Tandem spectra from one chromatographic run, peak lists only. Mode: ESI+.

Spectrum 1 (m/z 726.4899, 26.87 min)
177.0071(20) | 184.0670(49) | 221.1238(29) | 251.8411(27) | 356.2359(46) | 400.0043(21) | 543.5248(36) | 582.9069(21) | 591.3277(93) | 620.3643(23) | 627.7346(27) | 628.5952(25) | 642.1986(28) | 648.2782(20) | 649.4996(79) | 666.5688(58) | 667.5067(318) | 668.4964(27) | 673.2654(24) | 676.6860(240) | 677.5251(999) | 692.5406(961) | 693.2312(39) | 694.5142(457) | 695.6824(65) | 708.8571(58) | 709.6279(28) | 717.6359(935) | 718.6559(70)

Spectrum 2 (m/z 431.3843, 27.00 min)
95.0449(32) | 107.0454(35) | 109.0306(20) | 131.0086(39) | 147.0433(21) | 149.0575(45) | 163.0740(96) | 173.0866(273) | 181.1057(31) | 191.1118(72) | 198.1638(44) | 208.1169(40) | 209.1322(128) | 226.1492(87) | 227.1328(36) | 228.1564(206) | 244.0663(999) | 386.3887(38)

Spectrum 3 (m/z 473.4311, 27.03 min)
105.1213(87) | 128.9098(73) | 173.1172(218) | 189.1937(79) | 191.1512(82) | 229.0933(110) | 231.2523(99) | 243.9705(404) | 305.1267(151) | 311.2394(126) | 324.3711(86) | 345.2368(98) | 347.1628(69) | 349.3272(87) | 352.4095(73) | 359.4121(90) | 388.3431(207) | 389.2901(259) | 410.4117(183) | 413.2928(289) | 414.3332(66) | 415.2870(297) | 417.2441(993) | 418.0186(128) | 427.3669(79) | 428.2194(140) | 429.2751(80) | 431.4257(151) | 437.3475(224) | 438.4916(220) | 441.4641(79) | 455.4356(999) | 456.4337(959) | 457.5527(101) | 458.5556(186) | 465.5004(102)

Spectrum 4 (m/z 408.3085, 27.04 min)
94.0265(72) | 95.0839(27) | 109.1000(35) | 132.9112(23) | 164.1040(57) | 178.1203(62) | 248.1622(343) | 249.1655(304) | 250.1787(367) | 252.9756(30) | 261.9401(25) | 266.1728(843) | 267.1761(999) | 268.1790(234) | 390.2983(270) | 408.3083(144)

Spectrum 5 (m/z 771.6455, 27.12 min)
184.0735(62) | 223.1613(31) | 309.2624(58) | 356.9160(28) | 381.1931(20) | 383.3835(32) | 398.3817(37) | 407.4197(22) | 476.4485(29) | 483.5038(28) | 487.3666(27) | 491.2661(27) | 499.3247(22) | 503.4797(27) | 504.3620(23) | 511.2026(33) | 522.5509(22) | 566.7972(24) | 585.5030(34) | 589.4886(66) | 594.3776(22) | 628.7737(33) | 642.3229(48) | 686.3140(72) | 695.7233(55) | 698.3228(21) | 710.3961(32) | 711.4566(64) | 712.6091(63) | 713.5905(71) | 728.2685(42) | 739.7318(50) | 740.6855(234) | 753.6942(222) | 754.6523(999)

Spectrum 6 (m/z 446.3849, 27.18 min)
109.1235(65) | 111.1135(56) | 123.1425(56) | 141.1294(39) | 154.1709(39) | 171.1593(58) | 179.1253(88) | 187.2067(48) | 199.1108(43) | 308.2231(52) | 319.2216(84) | 320.1986(65) | 327.3527(60) | 331.0657(43) | 332.2102(49) | 334.2966(57) | 353.4191(67) | 358.2481(52) | 359.4219(95) | 361.3917(176) | 364.9085(68) | 372.4099(38) | 373.3816(94) | 386.2420(203) | 386.9877(101) | 391.3861(38) | 400.2870(78) | 401.3008(99) | 403.9781(69) | 405.3774(57) | 411.2108(39) | 427.4238(65) | 428.3688(804) | 429.3081(735) | 430.1296(999) | 437.9351(42)

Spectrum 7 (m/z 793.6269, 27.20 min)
184.1005(259) | 266.2015(109) | 309.1675(162) | 382.2865(112) | 408.3779(755) | 432.1754(69) | 478.4268(92) | 488.7319(92) | 499.5187(85) | 518.4094(206) | 522.5418(139) | 528.2433(134) | 533.5383(100) | 605.7139(106) | 606.9711(434) | 608.6497(999) | 633.3958(132) | 635.7419(69) | 660.3291(92) | 671.0103(105) | 675.5202(73) | 678.5847(69) | 679.5488(69) | 691.5148(93) | 699.3155(192) | 705.3699(196) | 708.5069(78) | 709.3734(216) | 734.8074(148) | 735.5317(177) | 745.7589(202) | 749.3760(107) | 761.5869(69) | 775.6615(299) | 776.4719(411) | 793.6314(233)

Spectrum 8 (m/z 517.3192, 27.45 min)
117.0957(225) | 119.0409(29) | 169.1046(31) | 205.0445(41) | 237.2593(36) | 251.1430(63) | 273.7552(31) | 291.1534(43) | 309.3529(45) | 321.1473(367) | 323.1860(999) | 328.9340(39) | 343.3900(37) | 346.2603(36) | 359.3415(43) | 375.3501(41) | 377.2934(353) | 389.7484(45) | 391.3552(301) | 392.0562(44) | 395.2835(56) | 403.9700(39) | 429.4242(69) | 432.4816(62) | 433.1967(107) | 438.4152(55) | 439.3599(85) | 452.6931(76) | 457.4390(221) | 459.4114(287) | 461.4858(73) | 475.4142(35) | 481.4318(138) | 499.4067(725) | 500.3553(249) | 508.8824(37)

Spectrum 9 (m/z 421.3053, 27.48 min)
193.1506(35) | 358.4194(66) | 361.4232(49) | 376.3148(999) | 377.2258(21) | 403.4053(498) | 404.2878(53)

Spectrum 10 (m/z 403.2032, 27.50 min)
253.1457(21) | 291.0571(37) | 329.2234(79) | 343.4080(34) | 347.1678(999) | 348.1703(30) | 385.3507(109)

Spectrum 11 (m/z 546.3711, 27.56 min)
171.0433(28) | 233.1933(32) | 235.0544(59) | 263.1066(60) | 266.2678(34) | 287.2274(42) | 288.1747(47) | 311.2188(27) | 323.1371(32) | 326.3528(47) | 341.2635(46) | 351.0130(67) | 381.1494(47) | 383.3012(41) | 397.2343(44) | 402.3470(49) | 403.4088(29) | 409.3766(28) | 419.1858(28) | 459.4563(42) | 483.4129(58) | 484.5423(28) | 485.3202(54) | 486.3731(193) | 487.3205(999) | 488.3526(79) | 489.2038(56) | 490.3992(37) | 501.5571(120) | 510.2749(63) | 511.2970(94) | 514.3431(28) | 528.4368(474) | 529.4642(650) | 537.2920(37) | 538.3623(43)

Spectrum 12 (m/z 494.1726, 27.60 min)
128.8508(23) | 151.0500(31) | 169.1501(66) | 185.1936(72) | 200.2412(29) | 205.0815(26) | 235.1953(26) | 264.0069(40) | 322.3070(62) | 335.3066(26) | 336.3836(32) | 349.7599(32) | 369.3197(22) | 371.2499(26) | 399.2889(36) | 405.3114(47) | 406.4038(37) | 409.1863(119) | 415.9030(42) | 431.2733(109) | 433.3324(37) | 434.3226(154) | 438.3492(40) | 440.3453(29) | 445.4138(62) | 447.6759(36) | 449.2820(169) | 451.4306(55) | 459.6540(170) | 462.4641(33) | 466.3788(30) | 475.5315(240) | 476.4935(999) | 477.5331(188) | 478.8116(26) | 486.4505(72)

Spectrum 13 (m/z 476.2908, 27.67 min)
151.1314(55) | 175.0559(28) | 181.0905(27) | 191.0805(35) | 195.1693(52) | 203.1378(34) | 207.1446(102) | 221.2287(27) | 261.2716(27) | 295.2773(41) | 334.3924(37) | 345.2127(75) | 349.2784(28) | 375.2988(50) | 384.1351(34) | 385.3686(45) | 388.3304(82) | 389.3615(45) | 390.9954(43) | 392.0225(33) | 403.2853(52) | 409.4493(26) | 413.3953(66) | 416.3817(121) | 417.3778(66) | 419.3215(44) | 420.4949(75) | 421.4862(51) | 430.3614(32) | 431.4213(194) | 433.1870(39) | 441.3737(256) | 448.0710(42) | 457.6927(105) | 458.4725(441) | 459.3382(999)

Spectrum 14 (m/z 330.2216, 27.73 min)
98.9842(266) | 105.0468(199) | 128.9536(851) | 140.1026(203) | 146.0022(211) | 167.8809(197) | 193.8909(185) | 223.8873(229) | 227.1999(237) | 270.2426(999) | 274.9294(221)

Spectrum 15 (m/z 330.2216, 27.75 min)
96.9281(30) | 125.0880(70) | 130.0410(174) | 175.0058(39) | 176.9789(33) | 188.8085(98) | 193.1760(33) | 201.1917(46) | 204.2560(115) | 206.2556(34) | 212.2423(65) | 213.2541(60) | 213.9560(31) | 217.1608(60) | 231.2079(35) | 233.2074(30) | 244.9891(150) | 245.9049(35) | 252.2072(70) | 253.0462(192) | 254.0125(69) | 255.1140(162) | 268.2667(99) | 269.2391(252) | 270.3265(999) | 271.0869(43) | 271.9382(98) | 273.0895(114) | 274.2928(94) | 281.9367(44) | 283.2607(40) | 286.1589(81) | 288.2050(85) | 289.1660(45) | 312.3479(871) | 313.2582(217)

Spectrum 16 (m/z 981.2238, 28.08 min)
481.3413(112) | 484.0251(219) | 569.2834(124) | 668.9745(36) | 674.6187(378) | 691.5710(115) | 699.2839(61) | 714.5339(132) | 717.8332(92) | 738.6955(141) | 785.8130(139) | 799.5164(310) | 811.8034(221) | 849.6793(249) | 861.8813(298) | 866.5494(220) | 878.5998(71) | 896.5200(999) | 898.1663(115) | 921.5366(123) | 923.3790(90) | 938.3751(328) | 954.9492(73) | 963.6469(532) | 964.7964(578)

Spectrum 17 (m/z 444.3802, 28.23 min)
122.9898(87) | 124.1187(91) | 170.0291(81) | 177.1212(236) | 188.2270(155) | 206.0502(132) | 223.1176(362) | 224.0892(390) | 281.2204(133) | 307.3591(148) | 318.2667(220) | 325.3107(306) | 327.8040(83) | 343.3676(82) | 356.3942(79) | 357.4337(153) | 358.9867(764) | 359.9794(176) | 361.0960(113) | 365.2958(119) | 371.0899(115) | 381.2579(223) | 383.1873(104) | 384.3139(382) | 386.4124(175) | 388.3246(933) | 399.3313(219) | 400.2146(270) | 400.9510(80) | 402.2667(143) | 409.1165(150) | 426.4138(772) | 427.3449(999) | 428.4030(81) | 429.1099(740) | 434.1981(127)

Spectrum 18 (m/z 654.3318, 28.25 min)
376.1132(31) | 416.4003(36) | 534.2988(33) | 551.3942(24) | 569.3513(95) | 570.1981(21) | 573.1291(24) | 591.5226(31) | 592.2434(37) | 619.4705(24) | 636.7122(152) | 637.4002(999)

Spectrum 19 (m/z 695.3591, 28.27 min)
278.2477(254) | 309.3287(213) | 353.3556(234) | 385.3150(161) | 425.0481(330) | 432.4297(264) | 437.5310(381) | 466.5432(170) | 471.6769(332) | 474.7216(188) | 486.5815(173) | 491.1628(238) | 503.4480(243) | 508.4127(279) | 549.2797(173) | 551.8709(182) | 561.4182(225) | 562.6113(195) | 571.9391(412) | 591.3729(287) | 593.3795(506) | 594.3484(182) | 597.5784(420) | 607.7762(721) | 610.3757(877) | 613.5846(370) | 616.7704(170) | 634.8325(192) | 635.5589(712) | 637.0527(411) | 637.6794(177) | 639.6147(417) | 663.5397(269) | 665.6149(233) | 677.3652(999) | 678.3096(480)

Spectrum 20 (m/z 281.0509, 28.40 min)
71.0928(59) | 95.0549(231) | 97.1099(79) | 109.1076(166) | 111.1232(179) | 119.0213(56) | 121.0497(34) | 122.9965(380) | 126.9966(56) | 137.1172(412) | 141.1462(46) | 151.1138(77) | 156.0962(39) | 166.9802(75) | 175.1492(91) | 179.2130(127) | 181.1604(123) | 188.0802(47) | 189.0303(49) | 191.1013(62) | 193.1602(195) | 203.2537(43) | 203.9297(83) | 206.2250(173) | 207.1350(77) | 211.2538(107) | 221.2810(193) | 227.1490(97) | 235.1993(182) | 237.0382(84) | 239.3031(71) | 245.2616(275) | 252.1777(61) | 253.2055(87) | 263.3132(999) | 264.2088(137)

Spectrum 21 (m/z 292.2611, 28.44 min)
123.0972(27) | 128.9534(114) | 163.0063(19) | 236.1242(27) | 292.2611(999)

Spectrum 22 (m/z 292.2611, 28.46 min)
85.0593(82) | 106.9990(99) | 109.0575(68) | 123.0492(102) | 125.1034(62) | 128.9269(285) | 131.0957(281) | 138.0970(113) | 139.1445(72) | 149.1543(230) | 152.9641(121) | 164.1037(289) | 166.1753(69) | 167.1052(106) | 180.1749(179) | 192.2443(119) | 194.0706(133) | 196.1427(133) | 206.0992(140) | 222.2747(82) | 227.1495(117) | 228.9584(106) | 231.9452(98) | 233.1801(157) | 235.0911(298) | 236.1846(227) | 239.0971(215) | 249.3056(55) | 250.2228(197) | 251.2108(54) | 252.0945(230) | 256.3201(38) | 257.3256(128) | 266.9217(149) | 274.2724(999) | 275.2631(775)

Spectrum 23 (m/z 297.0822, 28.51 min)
91.0536(949) | 95.0850(521) | 109.1006(585) | 111.1175(479) | 128.1232(418) | 150.8864(415) | 159.9267(343) | 193.1021(489) | 208.0832(420) | 215.9338(373) | 247.2409(999) | 279.2296(893) | 281.0520(575)

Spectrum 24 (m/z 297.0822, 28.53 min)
109.0943(26) | 113.0911(38) | 149.1216(27) | 153.1284(35) | 155.0341(21) | 167.1191(64) | 179.1351(25) | 181.0560(64) | 193.0440(35) | 195.1807(48) | 205.0426(24) | 209.2433(39) | 211.1987(30) | 219.1037(151) | 221.2581(26) | 227.1547(44) | 237.1400(57) | 239.2461(24) | 241.2018(24) | 247.3128(68) | 251.2313(39) | 253.2506(24) | 255.2024(35) | 261.1744(48) | 262.3134(36) | 263.1017(24) | 265.3074(283) | 279.3146(610) | 280.9980(999)

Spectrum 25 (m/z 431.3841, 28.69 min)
95.0824(47) | 163.0711(112) | 164.1749(99) | 173.0837(154) | 174.0832(212) | 175.1173(47) | 176.0870(49) | 181.1032(112) | 182.2158(56) | 191.1649(40) | 192.0520(51) | 193.1304(83) | 194.1667(80) | 198.1216(110) | 199.1364(141) | 209.1084(118) | 210.2242(91) | 211.1466(45) | 212.1289(51) | 226.1377(77) | 227.1441(213) | 228.1487(570) | 229.1489(494) | 244.1250(823) | 245.1595(999) | 246.1407(39) | 273.3333(82) | 274.2490(43) | 312.2690(83) | 321.0093(35) | 323.0446(38) | 341.4005(48) | 386.3929(42) | 387.3557(69) | 414.4871(67) | 415.2993(128)

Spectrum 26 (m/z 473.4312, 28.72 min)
123.0545(47) | 173.1371(69) | 181.1703(103) | 217.1420(55) | 225.1812(86) | 228.2176(55) | 233.1383(47) | 237.0818(59) | 244.2452(46) | 255.1753(115) | 279.3479(62) | 287.3506(88) | 329.3776(65) | 330.1752(58) | 340.3158(50) | 341.2548(66) | 347.2389(99) | 357.1451(50) | 370.3648(47) | 377.4508(52) | 388.2850(97) | 389.2454(83) | 393.2347(41) | 403.3494(75) | 410.2355(69) | 411.3781(130) | 413.1258(198) | 415.3837(75) | 416.4511(41) | 417.3384(425) | 428.9420(96) | 437.1519(112) | 438.3476(68) | 455.4021(999) | 456.3962(326) | 465.3261(46)

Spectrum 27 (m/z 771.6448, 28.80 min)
227.1611(222) | 228.0808(348) | 235.2059(140) | 244.1289(363) | 295.1686(142) | 405.4877(159) | 444.1813(164) | 445.4006(137) | 483.5507(149) | 491.4384(145) | 528.5407(144) | 556.5519(129) | 602.6867(302) | 624.9608(135) | 628.3841(185) | 630.1135(182) | 630.7153(219) | 645.5355(192) | 652.4086(131) | 673.5378(239) | 682.6214(173) | 686.5111(584) | 687.3952(322) | 693.3562(159) | 694.6962(139) | 695.6010(486) | 697.4258(275) | 709.1384(198) | 711.6292(338) | 712.7794(999) | 713.6327(780) | 728.0790(165) | 730.7735(159) | 740.7578(426) | 753.4360(415) | 754.6525(411)

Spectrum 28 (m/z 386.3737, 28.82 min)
137.0458(41) | 145.0355(96) | 172.0042(48) | 181.2194(74) | 183.1682(48) | 190.2161(47) | 213.1516(72) | 217.1816(303) | 225.1562(81) | 245.2797(47) | 247.2192(89) | 255.2545(95) | 263.1592(85) | 282.8005(148) | 286.3594(55) | 295.2893(66) | 300.3191(159) | 302.1823(125) | 304.1967(90) | 312.3506(44) | 314.3459(82) | 316.3904(44) | 330.3149(148) | 340.2347(43) | 341.1891(462) | 342.1517(65) | 343.0757(83) | 344.1722(167) | 345.3304(53) | 351.3196(59) | 352.4335(47) | 354.7366(88) | 358.3989(49) | 368.2985(999) | 369.3829(571) | 377.8097(134)

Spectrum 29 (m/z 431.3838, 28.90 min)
95.0699(37) | 107.0071(30) | 130.9842(41) | 147.0468(23) | 149.0757(35) | 163.0763(119) | 173.0641(210) | 175.0968(72) | 181.1025(104) | 191.0763(54) | 193.0885(72) | 198.1460(126) | 208.1343(29) | 209.1223(105) | 211.0131(68) | 226.0840(82) | 227.1397(141) | 228.1406(573) | 229.1797(31) | 244.0864(999) | 245.0743(35) | 272.2032(45) | 273.2988(26) | 311.2953(127) | 312.3242(56) | 318.9115(22) | 320.9017(47) | 340.3779(34) | 386.2731(39) | 413.4435(56)

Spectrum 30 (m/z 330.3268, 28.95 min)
244.9977(55) | 268.2982(37) | 270.2769(164) | 270.9387(35) | 312.3524(437) | 313.3429(999) | 314.2389(20)

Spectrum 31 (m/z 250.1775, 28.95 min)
128.9529(25) | 132.1385(36) | 133.1416(55) | 144.9267(36) | 164.9195(62) | 204.1379(75) | 223.9769(117) | 232.0751(58) | 232.1327(44) | 241.9873(618) | 250.1773(999)

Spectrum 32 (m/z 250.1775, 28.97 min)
108.9965(33) | 110.1198(98) | 120.9293(57) | 132.1215(999) | 133.1085(457) | 138.0648(165) | 138.9940(46) | 162.1787(38) | 164.9897(180) | 166.0346(147) | 174.9559(82) | 177.0523(200) | 177.9598(64) | 180.1411(47) | 190.0811(138) | 192.1735(240) | 193.1686(142) | 194.1486(207) | 209.0616(65) | 214.1840(52) | 220.9550(55) | 222.9202(36) | 232.0926(652)

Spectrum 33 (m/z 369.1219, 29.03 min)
147.0656(174) | 149.0449(999) | 167.0555(169) | 225.0431(48) | 281.0511(486) | 299.0617(448) | 340.3576(205) | 341.3608(67)

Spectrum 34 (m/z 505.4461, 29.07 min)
281.2999(260) | 351.4325(64) | 362.2618(20) | 393.3689(999) | 394.3866(48) | 419.2976(26) | 428.4400(53) | 447.4990(41) | 470.5605(31) | 487.4622(162) | 488.4732(228) | 490.7046(32)

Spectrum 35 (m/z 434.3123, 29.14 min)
99.0062(93) | 123.0850(51) | 125.0386(103) | 169.0060(53) | 203.1272(51) | 205.9215(108) | 211.0001(71) | 213.0038(87) | 220.1793(86) | 278.6942(65) | 312.3569(64) | 318.3071(108) | 320.0735(187) | 320.9685(197) | 322.9780(636) | 325.0405(123) | 346.1201(54) | 347.1950(107) | 349.2374(230) | 350.2190(62) | 364.2986(160) | 367.0174(63) | 371.4536(77) | 374.6914(141) | 375.3474(382) | 376.3792(200) | 377.2897(171) | 388.4792(80) | 391.7031(95) | 392.3505(116) | 398.3125(75) | 399.2247(177) | 407.4502(86) | 416.3643(999) | 417.3686(650) | 425.3280(97)

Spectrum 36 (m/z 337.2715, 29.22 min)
85.0939(53) | 97.0517(54) | 111.1220(78) | 114.9753(20) | 123.0389(105) | 137.1065(58) | 141.1535(26) | 147.0167(23) | 151.1501(46) | 165.1883(44) | 192.9993(35) | 195.1725(27) | 199.1715(26) | 217.1862(26) | 221.1128(34) | 225.2009(30) | 231.1840(55) | 239.2289(30) | 249.1809(83) | 251.2226(22) | 261.3011(31) | 263.3111(93) | 265.2853(56) | 275.2875(28) | 276.2831(22) | 277.3138(49) | 279.2665(86) | 281.2770(83) | 291.3592(64) | 295.2678(41) | 301.3542(126) | 307.2605(999) | 309.1234(55) | 319.3178(629) | 320.2979(54)

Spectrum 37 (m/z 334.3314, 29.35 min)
81.0135(20) | 111.0434(28) | 123.1330(50) | 135.0904(53) | 137.0951(26) | 149.0535(28) | 163.1693(30) | 165.1445(65) | 170.1378(25) | 190.2000(24) | 192.2115(27) | 193.1153(54) | 196.2271(21) | 198.1566(71) | 207.2475(46) | 208.1293(29) | 210.2129(87) | 212.1872(52) | 226.2522(51) | 236.2020(55) | 238.2927(60) | 250.2141(37) | 252.2484(121) | 264.2319(115) | 274.2710(26) | 278.3126(77) | 292.2559(32) | 299.3681(300) | 316.2881(99) | 317.2687(999) | 325.2350(20)

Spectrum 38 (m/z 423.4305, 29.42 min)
139.0372(21) | 140.0291(999) | 141.0322(37) | 177.0595(23) | 251.1411(23) | 279.3384(21) | 301.2263(27) | 309.3066(23) | 311.1314(20) | 321.3652(37) | 335.3371(20) | 349.3776(119) | 350.3844(49) | 363.3004(52) | 365.3697(49) | 367.2821(72) | 377.3961(339) | 378.2388(126) | 395.3476(26) | 405.3766(528) | 406.4402(119) | 415.1190(54)

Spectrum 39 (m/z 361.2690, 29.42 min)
91.1082(5) | 109.1003(7) | 128.9541(8) | 132.1387(8) | 132.9581(6) | 133.9948(32) | 135.1550(6) | 221.1985(7) | 231.0548(6) | 251.0466(18) | 263.0461(66) | 263.8200(5) | 305.0934(133) | 307.1075(12) | 319.1090(9) | 335.0647(5) | 359.2524(60) | 361.2687(999)

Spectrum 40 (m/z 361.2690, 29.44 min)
85.1074(39) | 97.1241(31) | 115.0334(132) | 135.1282(30) | 137.1131(87) | 151.1096(21) | 213.1829(21) | 227.1827(25) | 230.1450(32) | 235.2503(22) | 255.1640(21) | 259.2317(102) | 263.1594(74) | 269.1938(21) | 273.3025(29) | 287.3446(43) | 300.9993(26) | 303.3634(64) | 305.1729(999) | 306.2466(129) | 307.1070(194) | 317.3192(22) | 319.2634(89) | 342.7533(38) | 359.3884(92)

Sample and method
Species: Homo sapiens
Acquired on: LTQ Orbitrap Velos
Sample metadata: treatment: icMERS-CoV infection; time: 24 h; material: primary lung fibroblasts; method: lipidomics LC-MS/MS, positive mode, HSS T3, LTQ Orbitrap Velos
Study: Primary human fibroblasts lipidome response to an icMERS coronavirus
